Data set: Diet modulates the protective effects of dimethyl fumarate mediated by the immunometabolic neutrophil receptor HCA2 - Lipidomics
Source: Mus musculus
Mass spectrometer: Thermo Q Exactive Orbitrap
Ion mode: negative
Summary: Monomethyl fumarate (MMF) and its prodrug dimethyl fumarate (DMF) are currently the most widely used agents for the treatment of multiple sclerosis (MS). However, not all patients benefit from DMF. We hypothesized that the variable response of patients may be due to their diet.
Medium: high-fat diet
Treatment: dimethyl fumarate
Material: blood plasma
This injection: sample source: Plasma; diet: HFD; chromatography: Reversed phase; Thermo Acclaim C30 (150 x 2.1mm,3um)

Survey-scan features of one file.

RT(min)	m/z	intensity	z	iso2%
18.26	939.677	3.7e4	1	-
18.32	696.656	5.0e5	1	13
18.32	650.650	2.9e5	1	11
18.32	686.627	1.6e5	1	35
18.32	713.646	1.5e5	1	-
18.32	1038.794	1.2e5	1	-
18.32	666.645	4.5e4	1	-
18.35	868.746	1.6e5	1	18
18.35	886.740	4.6e4	-	-
18.35	885.735	4.5e4	-	-
18.35	858.719	4.0e4	-	-
18.38	794.627	6.9e5	1	18
18.38	986.799	7.8e4	1	-
18.38	862.615	4.6e4	1	-
18.38	766.698	3.7e4	1	-
18.42	730.654	4.2e4	-	-
18.44	1151.820	1.3e5	1	32
18.44	694.676	9.1e4	1	-
18.44	740.682	9.1e4	1	-
18.44	985.800	6.1e4	-	-
18.47	1328.715	7.6e4	1	36
18.47	724.687	6.9e4	1	-
18.47	770.692	3.5e4	1	-
18.49	708.655	5.1e5	1	13
18.49	662.650	2.8e5	1	12
18.49	1056.767	2.1e5	1	30
18.49	698.627	1.9e5	1	37
18.49	725.645	1.6e5	1	13
18.49	1124.754	1.2e5	1	31
18.49	1011.820	1.1e5	1	-
18.49	938.764	9.7e4	1	-
18.49	1192.742	9.7e4	1	37
18.49	1260.728	7.1e4	1	39
18.49	1037.784	5.5e4	-	-
18.49	1396.703	5.3e4	1	45
18.49	1464.691	4.2e4	1	51
18.52	1532.679	3.7e4	1	42
18.54	844.745	5.3e4	1	-
18.60	1010.838	1.3e5	-	-
18.64	743.604	8.1e4	1	-
18.67	964.781	1.2e5	1	-
18.70	991.797	8.4e4	-	-
18.70	945.681	3.9e4	1	-
18.73	868.747	4.5e4	1	-
18.75	1014.796	3.3e5	1	-
18.75	1082.781	6.4e4	1	-
18.75	1150.768	3.7e4	1	-
18.78	1218.754	3.8e4	1	-
18.78	814.676	3.7e4	1	-
18.80	1032.812	4.7e4	1	41
18.80	710.672	3.6e4	1	-
18.83	680.661	1.1e5	1	-
18.83	966.790	3.7e4	1	-
18.86	708.692	3.8e4	1	-
18.86	754.698	3.8e4	1	-
18.86	986.719	3.5e4	1	26
18.90	784.710	6.1e4	1	-
18.93	738.703	1.2e5	1	-
18.96	722.672	1.2e5	1	12
18.96	676.666	6.5e4	1	-
18.96	712.644	4.0e4	1	-
18.99	512.802	3.9e4	-	-
18.99	498.787	3.8e4	-	-
19.02	1040.811	1.6e5	1	-
19.02	731.604	5.2e4	1	-
19.09	676.400	1.4e5	1	33
19.09	648.368	1.0e5	1	35
19.09	704.431	8.4e4	1	38
19.09	732.463	5.5e4	1	35
19.12	658.397	8.8e4	1	-
19.12	1000.814	6.6e4	1	-
19.12	742.492	4.5e4	-	-
19.12	962.714	3.8e4	1	-
19.12	830.841	3.8e4	-	-
19.17	860.852	2.9e5	-	-
19.17	942.855	1.5e5	1	-
19.17	1064.815	9.1e4	-	-
19.17	834.853	6.0e4	-	-
19.17	888.884	5.0e4	-	-
19.17	784.833	5.0e4	-	-
19.17	1068.796	3.9e4	-	-
19.17	1024.859	3.6e4	-	-
19.17	807.885	3.6e4	-	-
19.17	820.745	3.5e4	1	-
19.17	916.857	3.5e4	-	-
19.20	782.835	1.4e5	-	-
19.20	1042.825	1.1e5	1	-
19.20	918.811	1.1e5	-	-
19.20	796.851	7.6e4	-	-
19.20	918.721	6.6e4	1	-
19.20	896.776	5.2e4	-	-
19.22	1016.810	3.5e5	1	-
19.22	1084.798	9.2e4	1	42
19.22	741.867	6.1e4	-	-
19.22	1152.786	4.8e4	1	67
19.22	1220.772	4.5e4	-	-
19.22	877.842	4.3e4	-	-
19.22	724.686	4.2e4	1	-
19.22	1288.760	3.7e4	-	-
19.27	864.839	8.3e4	-	-
